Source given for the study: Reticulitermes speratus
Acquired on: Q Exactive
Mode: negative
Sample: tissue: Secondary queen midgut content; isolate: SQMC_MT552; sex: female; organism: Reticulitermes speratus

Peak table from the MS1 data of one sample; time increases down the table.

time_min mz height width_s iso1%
34.25 505.8013 1.6e4 74 -
34.25 451.8668 1.5e4 17 -
34.25 502.8584 1.5e4 19 -
34.31 660.7091 1.6e4 31 -
34.34 915.5581 2.4e4 13 -
34.34 659.5488 1.5e4 32 -
34.34 492.8051 1.4e4 28 -
34.34 520.7753 1.4e4 21 -
34.37 500.8439 2.1e4 67 -
34.37 634.4082 1.8e4 10 -
34.37 254.9056 1.8e4 144 -
34.37 300.9020 1.8e4 113 -
34.37 283.9292 1.7e4 50 -
34.37 578.7884 1.4e4 25 -
34.40 557.8329 1.9e4 26 -
34.40 442.8824 1.6e4 33 -
34.40 521.8091 1.5e4 51 -
34.40 265.8508 1.5e4 81 -
34.40 429.8768 1.4e4 15 -
34.40 316.8758 1.4e4 53 -
34.44 266.9684 1.5e4 44 -
34.47 788.5889 3.5e4 9 61
34.47 416.8830 2.7e4 17 -
34.47 555.7983 1.8e4 46 -
34.47 333.9392 1.4e4 49 -
34.50 430.8851 1.4e4 31 -
34.53 468.8235 1.9e4 25 -
34.53 484.8698 1.9e4 84 -
34.53 400.8364 1.7e4 80 -
34.53 327.8773 1.6e4 92 -
34.53 542.8222 1.4e4 37 -
34.59 690.5073 3.3e4 9 -
34.59 631.5152 2.8e4 12 -
34.59 425.8415 1.8e4 52 -
34.59 448.8308 1.6e4 49 -
34.59 592.8362 1.6e4 49 -
34.63 264.8739 1.8e4 375 -
34.63 520.7756 1.5e4 18 -
34.63 601.7945 1.5e4 82 -
34.66 940.5494 3.4e4 16 -
34.66 1002.5199 2.2e4 12 -
34.66 856.5404 2.1e4 8 -
34.66 843.5852 2.0e4 16 -
34.66 480.9897 1.8e4 61 -
34.66 461.2879 1.4e4 18 -
34.70 1018.4924 2.6e4 12 -
34.70 787.5967 2.3e4 22 -
34.70 972.4976 1.9e4 14 -
34.70 772.5934 1.8e4 10 -
34.70 424.9101 1.6e4 36 -
34.73 848.6026 2.3e4 8 -
34.73 576.8605 1.4e4 26 -
34.77 257.9592 2.1e4 16 -
34.77 474.8348 1.8e4 48 -
34.80 489.8281 1.5e4 51 -
34.83 437.9893 1.5e4 82 -
34.86 784.5103 2.5e4 8 -
34.86 748.5270 2.3e4 8 -
34.86 535.8059 1.4e4 32 -
34.90 701.5599 2.3e4 18 50
34.90 446.8337 1.7e4 29 -
34.90 351.9415 1.5e4 51 -
34.90 239.1286 1.5e4 14 -
34.93 599.4999 3.5e4 26 -
34.93 222.9842 1.9e4 33 -
34.93 532.9244 1.8e4 22 -
34.96 1044.5092 2.5e4 14 -
34.96 944.5690 2.3e4 10 86
34.96 361.9706 2.3e4 37 -
34.96 244.9852 2.2e4 14 -
34.96 315.0499 1.7e4 18 -
35.00 998.5129 3.0e4 17 -
35.00 1028.5346 3.0e4 21 -
35.00 976.5240 2.7e4 17 -
35.00 1050.5276 2.6e4 14 -
35.00 904.5238 2.6e4 17 -
35.00 902.5207 2.5e4 12 -
35.00 1035.5668 2.2e4 10 -
35.00 975.5243 2.1e4 10 -
35.00 1105.4795 2.0e4 17 -
35.00 1066.4982 1.9e4 12 -
35.00 230.9858 1.7e4 38 -
35.03 396.9910 3.4e4 229 -
35.03 411.9525 1.9e4 38 -
35.03 453.8213 1.8e4 82 -
35.07 792.5754 3.0e4 31 -
35.07 772.5939 2.7e4 11 -
35.07 368.0051 1.7e4 78 -
35.07 342.1174 1.5e4 21 -
35.07 399.8536 1.4e4 66 -
35.10 739.5371 2.5e4 37 -
35.10 861.3895 2.2e4 44 -
35.10 594.5100 2.2e4 11 -
35.10 698.9098 1.9e4 72 -
35.14 341.8801 1.8e4 21 -
35.14 277.8766 1.5e4 103 -
35.18 348.8589 3.3e4 21 -
35.18 584.5248 2.5e4 10 -
35.18 469.7801 1.7e4 19 -
35.18 488.8269 1.7e4 21 -
35.18 221.9463 1.6e4 60 -
35.18 489.8274 1.5e4 15 -
35.21 852.4978 2.7e4 15 -
35.21 530.8654 1.9e4 17 -
35.21 294.9534 1.8e4 17 -
35.21 432.8563 1.8e4 19 -
35.21 438.9180 1.4e4 17 -
35.24 868.4710 3.2e4 13 68
35.24 546.8397 2.6e4 19 -
35.24 772.5496 2.4e4 33 53
35.24 914.4680 2.0e4 8 -
35.24 854.5896 1.6e4 10 -
35.24 427.8560 1.6e4 23 -
35.24 302.9434 1.5e4 19 -
35.24 425.8413 1.4e4 19 -
35.28 790.5509 2.3e4 19 -
35.28 396.8899 1.8e4 17 -
35.28 645.5303 1.6e4 8 -
35.28 308.9067 1.6e4 21 -
35.28 592.8367 1.4e4 17 -
35.32 487.8111 1.9e4 59 -
35.32 384.8631 1.4e4 17 -
35.35 562.8134 2.3e4 21 -
35.39 887.5827 2.1e4 8 -
35.39 358.9213 1.8e4 23 -
35.39 437.8468 1.7e4 25 -
35.42 343.0451 2.1e4 21 -
35.46 315.8330 1.4e4 31 -
35.49 346.9944 3.1e4 101 -
35.49 978.4482 2.9e4 21 -
35.49 416.8460 2.6e4 19 -
35.49 884.4585 2.5e4 15 -
35.49 293.1760 2.4e4 15 -
35.49 348.8591 2.1e4 15 -
35.49 371.0045 2.0e4 23 -
35.49 480.9895 2.0e4 34 -
35.49 241.9459 1.5e4 19 -
35.49 227.8939 1.5e4 68 -
35.53 954.4934 3.1e4 13 -
35.53 1008.4693 2.2e4 10 -
35.53 265.1482 1.7e4 13 -
35.56 469.1374 3.1e4 29 -
35.56 802.4923 2.7e4 32 -
35.59 698.9102 1.9e4 24 -
35.59 243.8798 1.7e4 140 -
35.63 586.4963 2.0e4 9 -
35.63 307.9371 1.7e4 35 -
35.63 317.8802 1.6e4 182 -
35.63 473.8356 1.4e4 14 -
35.70 643.5256 2.6e4 11 -
35.70 726.5446 1.7e4 30 -
35.77 750.5443 2.0e4 8 -
35.77 474.8354 1.8e4 135 -
35.77 447.9231 1.7e4 22 -
35.77 585.8200 1.7e4 70 -
35.87 673.5646 2.4e4 28 48
35.87 814.5002 2.3e4 12 -
35.87 453.8218 1.9e4 51 -
35.87 820.5974 1.5e4 10 -
35.90 798.5265 2.3e4 20 62
35.90 786.5290 1.9e4 22 75
35.90 307.8560 1.8e4 47 -
35.90 496.8257 1.4e4 62 -
35.93 768.5539 2.7e4 12 -
35.93 369.8704 1.4e4 76 -
35.93 434.1649 1.4e4 41 -
35.97 501.8583 1.7e4 188 -
35.97 408.8947 1.3e4 35 -
36.00 517.8325 3.1e4 138 -
36.00 643.5256 2.3e4 10 -
36.00 790.5964 1.6e4 12 -
36.00 370.9311 1.5e4 67 -
36.04 580.5298 2.4e4 14 -
36.04 375.8775 2.2e4 18 -
36.04 716.5794 1.9e4 35 -
36.04 446.8334 1.4e4 69 -
36.04 667.5157 1.4e4 24 -
36.07 409.8675 2.7e4 76 -
36.07 438.9181 2.0e4 84 -
36.10 428.8386 3.2e4 64 -
36.10 411.8820 1.5e4 80 -
36.10 614.8275 1.4e4 72 -
36.13 610.5337 1.9e4 19 -
36.13 599.5009 1.7e4 17 -
36.13 600.4941 1.5e4 17 -
36.13 393.8933 1.5e4 74 -
36.13 426.9081 1.4e4 61 -
36.17 391.8875 1.9e4 92 -
36.17 601.7942 1.6e4 71 -
36.21 439.4154 3.2e4 13 -
36.21 358.9213 1.8e4 89 -
36.21 492.8052 1.4e4 33 -
36.21 511.8182 1.4e4 41 -
36.23 816.6169 1.9e4 11 -
36.23 333.8943 1.5e4 43 -
36.23 308.9607 1.4e4 76 -
36.23 646.7757 1.3e4 29 -
36.26 798.5267 2.8e4 9 36
36.26 439.8879 2.1e4 202 -
36.26 556.7969 1.7e4 74 -
